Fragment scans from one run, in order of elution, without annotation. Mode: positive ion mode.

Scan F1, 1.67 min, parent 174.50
56.0486 4
57.0334 4
58.0646 10
59.0665 15
60.0810 9
67.0541 4
69.0332 7
70.0652 40
80.9477 5
84.0806 37
85.0292 29
97.0286 5
102.0920 5
103.0401 13
110.0726 6
116.0715 9
118.0864 100
119.0890 8
127.0380 8
130.0870 26
143.1179 28
145.0497 14
157.0988 20
158.0955 4
162.1129 45
163.0602 8
163.1182 6
171.0778 8

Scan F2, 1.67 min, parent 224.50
60.0443 3
61.0393 5
70.0642 5
80.9463 8
82.9429 3
90.9752 7
104.9916 6
113.1073 4
118.0869 7
127.1226 9
132.9887 4
135.0034 4
144.1017 14
149.0219 6
153.1055 3
157.0984 5
162.0507 8
200.1042 5
203.0524 100
204.0574 34
205.0611 9
205.1595 5
210.1206 7
212.1436 4
215.0181 4
217.1288 5
219.0282 5
219.0729 4

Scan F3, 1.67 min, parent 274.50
80.9468 55
82.9438 18
86.0952 6
90.9750 8
96.9203 6
104.1059 17
104.9907 25
116.9910 5
118.0854 9
124.9994 12
135.0026 17
149.0227 37
150.0191 7
154.9680 5
160.0335 11
162.0506 20
164.0294 5
165.0130 17
184.0745 5
203.0522 100
204.0565 14
214.0052 5
219.0769 7
220.0709 4
221.0194 23
225.0347 23
232.1039 5
258.1105 23

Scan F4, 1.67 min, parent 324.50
80.9462 21
82.9436 7
90.9753 5
118.0853 5
132.9862 5
135.0008 9
136.0473 5
138.0523 5
138.9052 8
140.0667 4
140.9021 4
150.0119 5
158.9632 7
160.0331 12
162.0497 21
164.0290 6
164.9203 4
172.9786 6
188.1390 6
191.0395 8
203.0515 100
204.0554 13
205.0580 4
219.0257 7
219.0761 5
221.0196 7
232.9977 4
280.0930 13

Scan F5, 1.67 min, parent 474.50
80.9480 18
160.0344 18
162.0488 31
191.0396 18
196.8647 21
198.8614 17
203.0520 100
216.9217 28
218.9187 12
219.0755 16
220.0673 18
221.0192 13
225.0329 13
226.9514 19
254.8226 14
256.8191 16
277.9575 12
280.0923 35
280.9613 23
312.7842 12
314.7787 18
316.7768 13
316.9390 18
318.9686 41
320.9656 20
338.9200 17
341.0191 14
429.0821 14

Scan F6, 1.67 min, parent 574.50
80.9469 23
135.0023 25
160.0342 36
162.0505 63
164.0270 25
176.0311 24
191.0406 45
196.8650 60
198.8619 59
200.8607 27
203.0525 53
216.9230 32
219.0785 29
220.0677 36
221.0193 23
232.1063 26
254.8211 34
256.8203 52
258.8178 29
271.9612 26
280.0930 100
280.9611 38
338.9181 61
340.9140 21
374.7358 21
376.9237 34
378.9253 25
568.1798 30

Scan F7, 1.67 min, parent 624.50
162.0501 17
191.0403 24
196.8644 19
198.8609 17
203.0531 100
216.9231 23
219.0267 18
219.0774 20
220.0691 16
254.8230 50
256.8216 53
258.8177 31
280.0940 71
338.9191 26
355.0686 20
383.1173 35
396.8786 30
398.8789 19
430.6983 21
432.6919 21
434.8845 15
436.8768 18
439.0399 15
454.8392 15
456.8385 13
610.1850 25
611.1824 18
612.1863 16

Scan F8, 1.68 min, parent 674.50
162.0516 14
191.0410 21
203.0534 100
216.9234 11
219.0283 16
219.0793 15
220.0695 15
221.0220 13
232.1055 10
254.8238 20
256.8234 21
258.8202 11
280.0953 50
312.7794 12
314.7804 18
318.9680 19
320.9648 10
338.9256 11
383.1147 36
432.6983 10
454.8431 11
456.8395 14
488.6543 15
490.6512 13
492.8512 10
494.8353 18
496.8314 13
656.1968 10

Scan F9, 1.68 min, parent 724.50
191.0411 7
203.0524 100
204.0542 10
216.9236 6
219.0288 20
219.0798 8
220.0696 7
221.0232 7
254.8254 8
256.8195 13
280.0924 34
338.9191 9
365.1041 7
370.7404 8
372.7359 14
374.7349 12
383.1186 45
384.1204 8
516.8038 7
525.7779 7
548.6094 10
550.5994 7
552.8076 8
554.7924 8
554.9628 8
570.7675 7
672.9219 7
708.7904 6

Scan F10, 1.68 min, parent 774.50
203.0514 100
204.0547 7
219.0248 17
219.0765 5
221.0204 5
254.8232 5
280.0909 23
383.1148 59
384.1154 10
428.7011 5
430.6947 11
432.6907 13
456.8387 5
488.6573 8
570.7685 5
571.7381 5
572.7559 6
579.8845 5
586.7251 5
604.5679 5
606.5687 5
608.5647 7
610.5615 5
610.7681 5
656.8742 5
664.5294 7
680.4943 5
756.7273 5

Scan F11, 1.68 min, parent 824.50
203.0538 100
204.0570 5
219.0278 17
219.0762 4
280.0940 21
383.1172 60
384.1195 10
432.7022 6
448.6746 5
514.7878 5
538.7947 4
548.6138 5
628.7265 5
629.7129 6
630.7057 5
632.7032 7
646.6962 5
656.7057 4
662.5363 5
664.5299 8
666.5279 8
668.5302 5
668.7665 5
689.2153 14
801.6818 5
802.4183 4
811.7090 5
816.7391 6

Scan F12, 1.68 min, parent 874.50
203.0535 100
204.0557 6
219.0277 22
280.0939 16
383.1183 70
384.1203 14
680.5106 7
682.4983 5
684.5025 8
689.2062 5
690.6782 7
692.6522 6
706.6347 5
721.7460 5
781.7933 6
782.4503 6
784.6410 5
794.4860 5
798.4144 5
852.5616 7
855.5429 7
861.5326 5
862.7703 5
866.6097 5
867.6887 6
868.7048 6
871.5263 6
872.7205 7

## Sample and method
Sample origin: Homo sapiens
Instrument: TripleTOF 5600+
Study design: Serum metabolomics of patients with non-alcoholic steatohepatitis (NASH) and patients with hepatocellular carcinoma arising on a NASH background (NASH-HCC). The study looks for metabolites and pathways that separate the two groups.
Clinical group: NASH without carcinoma
Method: SWATH positive mode
Material: serum
Title: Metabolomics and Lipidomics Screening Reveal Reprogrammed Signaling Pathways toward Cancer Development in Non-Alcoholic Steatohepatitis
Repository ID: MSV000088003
